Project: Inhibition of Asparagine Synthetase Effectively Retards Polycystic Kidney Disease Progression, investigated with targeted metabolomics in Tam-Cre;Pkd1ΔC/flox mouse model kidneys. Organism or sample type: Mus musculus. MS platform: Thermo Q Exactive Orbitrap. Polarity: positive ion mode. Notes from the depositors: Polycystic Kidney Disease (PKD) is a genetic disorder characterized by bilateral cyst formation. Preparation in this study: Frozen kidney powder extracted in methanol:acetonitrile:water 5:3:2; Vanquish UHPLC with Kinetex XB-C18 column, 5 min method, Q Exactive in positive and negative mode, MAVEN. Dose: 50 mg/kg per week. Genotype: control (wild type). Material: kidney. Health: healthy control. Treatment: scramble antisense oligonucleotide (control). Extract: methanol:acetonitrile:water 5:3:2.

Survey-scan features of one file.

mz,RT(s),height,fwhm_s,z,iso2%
371.277,147,1.2e5,4,-,-
553.823,147,1.1e5,1,-,-
67.157,147,9.4e4,1,-,-
349.295,147,8.3e4,4,-,-
750.500,147,1.5e5,1,1,-
322.295,147,1.4e5,4,-,-
456.335,147,1.2e5,1,-,-
327.251,147,9.8e4,4,-,-
483.878,147,7.9e4,4,-,-
560.379,147,2.3e6,1,1,7
565.335,147,3.1e5,1,1,-
834.561,147,1.1e5,1,-,-
529.332,147,1.0e5,1,-,-
790.533,147,3.2e5,1,1,-
706.474,147,3.0e5,1,1,-
614.448,147,1.3e5,1,-,-
434.322,147,8.9e4,1,-,-
478.322,148,1.9e6,4,1,7
502.293,148,8.7e5,3,1,-
521.309,148,6.8e5,1,1,-
239.664,148,5.3e5,5,2,-
80.049,148,2.6e5,1,-,-
160.112,148,1.7e5,4,3,-
570.421,148,1.5e5,1,-,-
496.340,148,9.9e4,17,-,-
662.448,148,5.3e5,1,1,-
746.505,148,4.8e5,1,1,-
766.532,148,1.4e5,2,-,-
483.376,148,1.1e5,3,-,-
472.327,148,2.6e6,1,1,5
477.282,148,8.2e5,1,1,-
526.395,148,1.5e5,1,-,-
380.301,148,1.0e5,2,-,-
908.552,148,8.6e4,1,1,-
702.479,148,5.1e5,1,1,-
722.505,148,1.6e5,2,1,-
762.558,148,8.7e4,1,-,-
705.487,148,8.7e4,1,-,-
618.421,149,5.8e5,2,1,-
482.369,149,2.0e5,1,-,-
864.526,149,9.7e4,1,-,-
111.522,149,8.1e4,1,-,-
428.301,149,2.2e6,1,1,-
433.256,149,8.2e5,1,1,-
658.453,149,6.2e5,1,1,-
438.342,149,2.6e5,1,-,-
678.479,149,2.4e5,2,1,-
718.532,149,1.7e5,2,-,-
443.298,149,1.6e5,1,-,-
315.174,149,1.5e5,1,-,-
663.408,149,1.4e5,1,-,-
820.500,149,9.7e4,1,1,-
574.395,149,7.1e5,1,1,-
425.215,149,6.8e5,2,1,-
394.316,149,1.8e5,1,-,-
399.272,149,1.6e5,1,-,-
440.385,149,1.3e5,2,-,-
579.350,149,8.4e4,1,-,-
164.101,149,7.9e4,2,-,-
110.071,150,1.3e6,4,-,-
87.092,150,9.5e5,2,-,-
97.076,150,9.3e5,2,1,-
128.118,150,8.0e5,2,1,-
614.426,150,5.5e5,1,1,-
114.074,150,3.1e5,2,-,-
634.453,150,3.1e5,2,1,-
129.066,150,2.8e5,4,-,-
151.098,150,2.6e5,4,-,-
100.040,150,2.3e5,2,-,-
674.505,150,2.1e5,1,1,-
131.082,150,2.1e5,4,-,-
619.382,150,1.8e5,1,1,-
109.076,150,1.8e5,2,-,-
117.066,150,1.4e5,4,-,-
72.081,150,1.3e5,4,-,-
355.246,150,1.3e5,1,-,-
350.290,150,1.3e5,1,-,-
142.098,150,1.2e5,2,-,-
126.103,150,7.7e5,2,-,-
384.274,150,6.8e5,2,1,-
111.092,150,6.3e5,2,-,-
112.087,150,4.1e5,2,-,-
389.230,150,3.0e5,2,1,-
99.092,150,2.6e5,2,-,-
113.107,150,1.9e5,2,-,-
70.065,150,1.6e5,4,-,-
101.108,150,1.2e5,2,-,-
125.107,150,9.7e4,4,-,-
639.448,150,8.3e4,1,-,-
530.369,150,7.3e5,2,1,-
590.426,150,4.0e5,2,1,-
630.479,150,3.2e5,2,1,-
535.324,150,1.6e5,2,-,-
546.400,150,4.9e5,2,1,-
570.400,150,4.1e5,1,1,-
575.356,150,2.6e5,1,1,-
328.385,150,9.4e4,5,-,-
617.435,150,9.0e4,1,2,-
502.374,151,4.3e5,3,1,-
586.453,151,4.3e5,1,1,-
610.184,151,1.7e5,14,-,-
491.298,151,1.6e5,1,1,-
507.329,151,1.4e5,2,-,-
551.355,151,9.4e4,2,-,-
486.343,151,6.2e5,2,1,-
637.494,151,2.8e5,1,1,-
352.230,151,1.1e5,2,-,-
526.374,151,8.9e4,1,-,-
595.421,151,8.0e4,1,-,-
99.055,151,2.0e6,6,-,-
123.079,151,7.3e5,1,-,-
542.426,151,4.5e5,2,1,-
458.348,151,3.7e5,2,1,-
463.303,151,1.8e5,2,1,-
135.079,151,1.4e5,1,-,-
573.408,151,1.2e5,1,-,-
140.082,151,1.7e6,5,1,-
190.135,151,5.0e5,2,1,-
95.061,151,3.8e5,1,-,-
136.087,151,3.2e5,1,-,-
167.093,151,1.9e5,2,-,-
419.277,151,1.7e5,2,-,-
163.112,151,1.5e5,1,-,-
154.098,151,1.0e5,1,-,-
498.400,152,7.1e5,1,1,-
442.316,152,4.6e5,2,1,-
414.321,152,2.8e5,2,1,-
447.272,152,1.5e5,2,1,-
370.295,152,1.4e5,2,-,-
503.356,152,1.2e5,1,-,-
551.395,152,1.2e5,2,2,-
611.185,152,1.0e5,12,-,-
837.620,152,1.0e5,35,-,-
454.374,152,4.6e5,1,1,-
111.522,152,8.5e4,2,-,-
459.329,152,1.9e5,1,-,-
285.334,153,3.9e5,6,-,-
410.348,153,3.5e5,1,1,-
415.303,153,1.8e5,1,-,-
529.382,153,1.8e5,2,2,-
87.092,153,1.0e6,4,-,-
398.290,153,1.4e5,2,-,-
371.277,153,1.3e5,1,-,-
366.321,153,2.1e5,2,-,-
507.369,153,2.0e5,2,2,-
480.157,153,9.4e4,1,-,-
487.833,153,9.0e4,2,-,-
349.295,153,8.1e4,2,-,-
463.131,153,1.5e5,1,-,-
284.331,154,2.0e6,8,-,-
485.356,154,2.9e5,2,2,-
322.295,154,1.8e5,1,-,-
342.337,154,1.2e5,5,1,-
327.251,154,1.2e5,2,-,-
305.269,154,1.1e5,2,-,-
618.422,154,9.5e4,2,-,-
594.377,154,8.0e4,1,-,-
463.343,154,3.5e5,1,2,-
465.820,154,1.2e5,1,-,-
818.567,154,1.0e5,2,-,-
414.321,154,2.8e5,1,1,-
419.277,154,9.5e4,1,-,-
553.390,155,9.0e5,7,-,-
532.411,155,6.9e5,6,-,-
441.329,155,2.3e5,2,2,-
443.807,155,1.3e5,1,2,-
574.395,155,8.3e4,2,-,-
864.625,155,8.1e4,1,-,-
550.351,155,8.0e4,1,-,-
224.056,155,1.5e5,1,-,-
820.599,155,9.1e4,1,-,-
569.364,155,1.2e5,6,-,-
533.415,156,1.2e5,5,-,-
600.468,156,1.1e6,2,-,-
370.295,156,2.4e5,1,-,-
776.576,156,1.6e5,1,1,32
99.014,156,9.0e4,5,-,-
378.321,156,3.6e5,2,1,-
530.369,156,8.6e4,2,-,-
161.082,156,3.6e5,2,-,-
732.551,156,3.1e5,4,1,-
175.098,156,1.7e5,4,-,-
200.093,156,1.4e5,4,-,-
659.288,157,2.1e5,1,1,-
556.442,157,2.1e6,2,1,5
654.332,157,9.6e5,1,1,8
637.305,157,3.5e5,1,1,-
561.397,157,2.8e5,2,1,-
554.393,157,2.7e5,6,-,-
686.484,157,1.2e5,1,-,-
680.348,157,1.1e5,1,-,-
218.130,157,1.1e5,1,-,-
188.093,157,9.6e4,2,-,-
693.476,157,8.6e4,1,-,-
577.371,157,7.8e4,2,-,-
470.350,157,7.7e4,3,-,-
531.408,157,2.1e6,6,-,-
111.020,157,8.9e5,10,-,-
769.558,157,7.3e5,56,-,-
202.135,157,6.2e5,2,1,-
688.521,157,5.7e5,1,1,-
517.371,157,4.9e5,2,1,-
89.731,157,1.4e5,33,-,-
201.127,157,1.3e5,2,-,-
795.608,157,1.1e5,12,-,-
576.466,157,1.1e5,6,1,-
533.345,157,1.1e5,1,-,-
489.319,157,1.0e5,2,-,-
533.403,157,1.0e5,6,-,-
569.385,157,9.6e4,7,-,-
144.982,157,1.5e6,36,-,-
474.348,157,1.9e5,2,-,-
649.450,157,1.1e5,2,-,-
644.495,158,7.1e5,2,1,-
642.458,158,8.7e4,1,-,-
99.055,158,2.4e6,1,-,-
87.092,158,1.2e6,1,-,-
128.118,158,9.3e5,1,-,-
101.071,158,9.3e5,1,-,-
126.103,158,8.3e5,1,-,-
112.087,158,5.2e5,1,-,-
138.103,158,2.5e5,2,-,-
115.050,158,2.5e5,1,-,-
140.118,158,1.4e5,2,-,-
194.140,158,1.1e5,11,-,-
398.233,158,9.9e4,1,-,-
429.319,158,1.6e6,2,1,4
473.345,158,8.0e5,2,-,-
605.424,158,1.8e5,2,1,-
195.123,158,1.7e5,3,-,-
407.337,158,1.6e5,2,-,-
407.279,158,9.8e4,1,-,-
451.363,158,8.8e4,2,-,-
601.472,158,3.7e5,4,1,-
564.429,158,1.3e5,6,-,-
452.395,158,1.2e5,3,-,-
408.368,158,1.0e5,3,-,-
111.522,158,9.6e4,5,-,-
380.337,159,2.1e6,2,1,3
385.292,159,6.7e5,2,1,-
363.311,159,5.0e5,2,1,-
478.293,159,2.2e5,4,1,-
428.373,159,1.4e6,5,1,4
342.270,159,9.8e4,2,-,-
87.092,159,1.8e6,1,1,-
128.118,159,1.5e6,1,1,-
126.103,159,1.2e6,1,-,-
97.076,159,1.2e6,2,1,-
111.092,159,1.1e6,2,-,-
123.079,159,8.1e5,2,-,-
122.071,159,7.0e5,2,-,-
112.087,159,6.9e5,1,-,-
99.092,159,4.1e5,2,-,-
136.087,159,3.7e5,2,-,-
98.071,159,3.5e5,2,-,-
155.129,159,3.5e5,1,-,-
138.103,159,3.2e5,2,-,-
107.061,159,3.0e5,2,-,-
131.082,159,2.9e5,2,-,-
70.065,159,2.9e5,1,-,-
167.129,159,2.4e5,2,-,-
96.056,159,1.9e5,2,-,-
169.145,159,1.9e5,3,-,-
101.108,159,1.8e5,1,-,-
108.068,159,1.7e5,2,-,-
125.107,159,1.6e5,4,-,-
114.103,159,1.5e5,4,-,-
115.087,159,1.4e5,1,-,-
154.134,159,1.1e5,1,-,-
137.082,159,9.8e4,4,-,-
405.263,159,8.6e4,1,-,-
142.134,159,8.0e4,4,-,-
427.245,160,1.0e5,1,-,-
422.290,160,9.7e4,1,-,-
68.049,160,8.5e4,3,-,-
111.522,161,8.2e4,2,-,-
338.342,161,2.6e6,4,1,3
407.336,161,1.3e5,1,-,-
363.311,161,5.4e5,1,1,-
454.389,161,2.1e5,5,1,-
305.303,161,9.1e4,13,-,-
380.337,161,2.0e6,2,1,-
385.292,161,8.9e5,2,1,-
151.098,161,3.1e5,4,-,-
430.389,161,2.3e5,5,1,-
114.074,161,2.2e5,1,-,-
135.079,162,1.4e5,2,-,-
364.342,162,1.0e5,1,-,-
362.326,162,8.9e4,1,-,-
336.311,162,1.6e6,2,1,-
341.266,162,9.1e5,1,1,-
319.284,162,8.9e5,2,1,-
636.411,162,8.8e4,1,-,-
110.522,163,2.8e5,21,-,-
354.246,163,1.3e5,2,-,-
746.563,163,8.6e4,6,1,-
297.240,163,8.5e4,1,-,-
360.362,163,1.2e6,6,1,4
702.537,163,1.4e5,3,1,-
554.426,163,7.9e4,1,-,-
179.093,164,5.1e5,5,1,-
658.510,164,3.5e5,3,1,-
174.090,164,1.2e5,2,-,-
216.151,164,1.2e5,2,-,-
466.374,164,7.8e4,2,-,-
99.055,164,2.6e6,2,-,-
98.512,164,1.1e6,2,-,-
148.087,164,1.2e5,3,-,-
619.439,164,1.0e5,3,1,-
614.484,165,7.6e5,3,1,8
570.458,165,1.7e6,3,1,7
575.413,165,2.0e5,3,1,-
464.358,165,8.3e4,1,-,-
181.145,166,9.9e4,4,-,-
300.290,166,8.0e4,1,-,-
531.387,166,2.7e5,3,1,-
316.230,166,8.3e4,2,-,-
99.055,167,2.3e6,1,-,-
487.361,167,6.3e5,3,1,-
528.438,167,1.2e5,3,-,-
443.334,167,1.6e6,3,1,3
195.123,167,1.8e5,4,-,-
421.352,167,1.2e5,3,1,-
591.398,167,8.6e4,2,2,-
377.326,167,7.2e5,3,1,-
422.384,167,1.1e5,3,-,-
420.332,168,7.0e5,2,1,-
425.287,168,4.3e5,2,1,-
350.326,168,1.5e6,4,1,-
399.308,168,9.8e5,3,1,-
355.282,168,7.0e5,3,1,-
154.990,168,5.0e5,17,-,-
333.300,168,3.0e5,4,1,-
368.425,168,1.9e5,24,-,-
378.358,168,8.6e4,4,-,-
239.149,168,7.8e4,4,-,-
99.055,168,2.6e6,1,-,-
396.359,168,9.7e4,3,-,-
149.095,168,9.4e4,4,-,-
123.079,169,7.6e5,4,-,-
101.035,169,5.7e5,4,-,-
376.342,169,9.5e4,3,-,-
99.055,170,2.1e6,2,-,-
554.176,170,4.6e5,2,1,26
371.101,170,1.4e5,2,-,-
450.379,170,4.3e5,2,1,-
98.512,172,1.1e6,15,-,-
111.020,172,7.8e5,11,-,-
702.563,172,1.4e5,14,-,-
400.379,172,1.1e5,6,-,-
706.538,172,1.0e5,14,1,-
499.371,172,1.0e5,2,2,-
286.229,172,3.4e5,2,1,-
269.226,172,3.0e5,2,1,-
795.608,172,1.1e5,21,-,-
99.055,173,1.9e6,1,-,-
112.087,173,4.4e5,5,-,-
70.065,173,2.0e5,2,-,-
101.108,173,1.4e5,4,-,-
140.082,174,1.4e6,4,-,-
123.079,174,8.5e5,4,-,-
95.061,174,4.0e5,4,-,-
98.071,174,2.6e5,5,-,-
100.063,174,1.8e5,2,-,-
107.061,174,1.7e5,4,-,-
96.056,174,1.6e5,4,-,-
138.066,174,1.2e5,5,-,-
135.079,174,1.2e5,3,-,-
232.182,175,9.4e4,2,-,-
549.149,175,1.1e5,5,1,-
342.278,175,9.0e4,20,-,-
182.985,175,5.4e5,8,-,-
584.473,176,2.5e5,4,-,-
256.263,177,1.9e5,2,1,-
540.447,177,5.6e5,4,1,7
158.096,177,1.5e5,85,-,-
110.020,177,2.4e6,5,-,-
496.421,177,9.6e5,4,1,6
501.376,178,1.8e5,4,-,-
716.552,178,1.1e5,2,-,-
452.395,178,1.2e6,4,1,5
457.350,178,4.8e5,4,1,-
391.342,178,2.3e5,4,1,-
282.279,178,1.6e5,2,-,-
99.055,179,2.3e6,4,-,-
408.368,179,1.1e6,4,1,-
413.324,179,3.6e5,4,1,-
151.098,179,2.7e5,10,-,-
672.526,179,1.6e5,2,1,-
148.087,179,1.5e5,3,-,-
152.118,179,1.2e5,7,-,-
87.092,179,1.2e6,4,1,-
128.118,179,1.0e6,4,-,-
101.071,179,8.5e5,5,-,-
70.065,179,1.9e5,2,-,-
140.118,179,1.4e5,5,-,-
125.107,179,1.2e5,4,-,-
114.103,179,9.0e4,2,-,-
364.342,180,5.3e5,4,1,-
628.500,180,2.7e5,2,1,-
